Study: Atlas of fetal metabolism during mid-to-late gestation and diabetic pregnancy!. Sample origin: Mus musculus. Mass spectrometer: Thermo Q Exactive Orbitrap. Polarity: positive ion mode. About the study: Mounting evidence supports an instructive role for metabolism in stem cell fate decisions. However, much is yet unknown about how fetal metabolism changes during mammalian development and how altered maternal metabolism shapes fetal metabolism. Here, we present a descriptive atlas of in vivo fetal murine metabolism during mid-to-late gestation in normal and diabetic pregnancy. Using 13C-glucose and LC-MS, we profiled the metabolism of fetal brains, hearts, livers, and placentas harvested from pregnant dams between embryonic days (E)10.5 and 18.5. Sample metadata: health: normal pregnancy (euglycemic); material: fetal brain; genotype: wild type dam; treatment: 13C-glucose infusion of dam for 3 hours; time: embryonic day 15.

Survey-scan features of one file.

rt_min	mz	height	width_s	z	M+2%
16.89	299.956	7.9e3	150	-	-
16.89	450.009	7.3e3	151	-	-
16.89	260.997	7.2e3	122	-	-
16.89	215.102	7.1e3	263	-	-
16.89	225.122	7.1e3	287	-	-
16.89	190.957	7.0e3	83	-	-
16.89	394.188	6.9e3	38	-	-
16.89	355.944	6.9e3	140	-	-
16.89	100.040	6.9e3	111	-	-
16.89	437.897	6.7e3	200	-	-
16.89	104.082	6.7e3	59	-	-
16.89	342.169	6.6e3	206	-	-
16.89	316.990	6.5e3	150	-	-
16.89	216.123	6.4e3	270	-	-
16.89	245.019	6.3e3	150	-	-
16.89	202.917	6.3e3	193	-	-
16.89	144.138	6.1e3	63	-	-
16.89	232.118	6.1e3	108	-	-
16.89	136.946	6.1e3	270	-	-
16.89	288.195	6.0e3	97	-	-
16.89	313.933	5.9e3	137	-	-
16.89	261.945	5.9e3	203	-	-
16.89	124.004	5.9e3	287	-	-
16.89	268.190	5.9e3	98	-	-
16.89	226.107	5.8e3	260	-	-
16.89	271.226	5.8e3	185	-	-
16.89	113.071	5.7e3	311	-	-
16.89	249.195	5.7e3	77	-	-
16.89	447.345	5.7e3	200	-	-
16.89	445.054	5.6e3	84	-	-
16.89	360.901	5.6e3	56	-	-
16.89	180.101	5.6e3	80	-	-
16.89	289.933	5.6e3	91	-	-
16.89	367.910	5.5e3	108	-	-
16.89	220.177	5.5e3	73	-	-
16.89	223.979	5.5e3	197	-	-
16.89	142.122	5.5e3	97	-	-
16.89	190.144	5.5e3	224	-	-
16.89	169.047	5.4e3	28	-	-
16.89	178.903	5.3e3	136	-	-
16.89	216.159	5.3e3	83	-	-
16.89	304.936	5.2e3	31	-	-
16.89	300.194	5.2e3	185	-	-
16.89	394.967	5.1e3	49	-	-
16.89	161.050	5.1e3	154	-	-
16.89	281.970	4.8e3	21	-	-
16.89	186.045	4.7e3	56	-	-
16.89	390.876	4.7e3	91	-	-
16.89	128.082	4.7e3	42	-	-
16.89	353.206	4.7e3	49	-	-
16.89	462.145	4.7e3	55	-	-
16.89	156.138	4.6e3	34	-	-
16.89	268.103	4.5e3	81	-	-
16.89	282.972	4.4e3	59	-	-
16.89	462.881	4.4e3	52	-	-
16.95	180.002	6.6e3	143	-	-
16.95	84.045	4.9e3	114	-	-
16.95	177.054	4.5e3	80	-	-
16.95	166.049	4.2e3	56	-	-
17.06	212.176	6.5e4	93	-	-
17.06	239.963	8.4e3	262	-	-
17.06	169.086	4.1e3	108	-	-
17.12	222.965	5.7e3	35	-	-
17.12	134.045	5.5e3	153	-	-
17.18	212.011	5.2e4	52	-	-
17.18	199.996	1.1e4	214	-	-
17.18	352.936	5.3e3	189	-	-
17.18	340.028	5.1e3	235	-	-
17.18	187.107	4.9e3	111	-	-
17.18	275.956	4.2e3	28	-	-
17.18	220.132	3.9e3	24	-	-
17.24	196.966	9.3e3	175	-	-
17.24	139.111	4.6e3	21	-	-
17.24	143.070	3.8e3	52	-	-
17.29	212.053	1.4e4	145	-	-
17.29	184.133	4.3e3	62	-	-
17.29	213.180	4.2e3	49	-	-
17.29	286.200	4.0e3	87	-	-
17.35	144.043	8.3e3	255	-	-
17.41	215.973	8.2e3	168	-	-
17.41	536.861	6.7e3	193	-	-
17.41	212.121	6.3e3	62	-	-
17.41	207.124	4.5e3	14	-	-
17.41	476.850	3.7e3	24	-	-
17.47	126.052	1.4e4	80	-	-
17.47	419.891	5.7e3	146	-	-
17.47	156.990	5.3e3	94	-	-
17.52	384.904	8.8e3	90	-	-
17.52	321.912	6.6e3	101	-	-
17.52	356.005	5.5e3	200	-	-
17.52	278.927	5.0e3	38	-	-
17.52	458.845	3.7e3	31	-	-
17.52	91.054	3.7e3	31	-	-
17.58	422.863	1.3e4	55	-	-
17.58	212.074	1.2e4	62	-	-
17.58	378.873	1.0e4	66	-	-
17.58	218.895	8.5e3	143	-	-
17.58	198.961	7.4e3	66	-	-
17.58	171.172	6.7e3	62	-	-
17.58	121.973	5.9e3	171	-	-
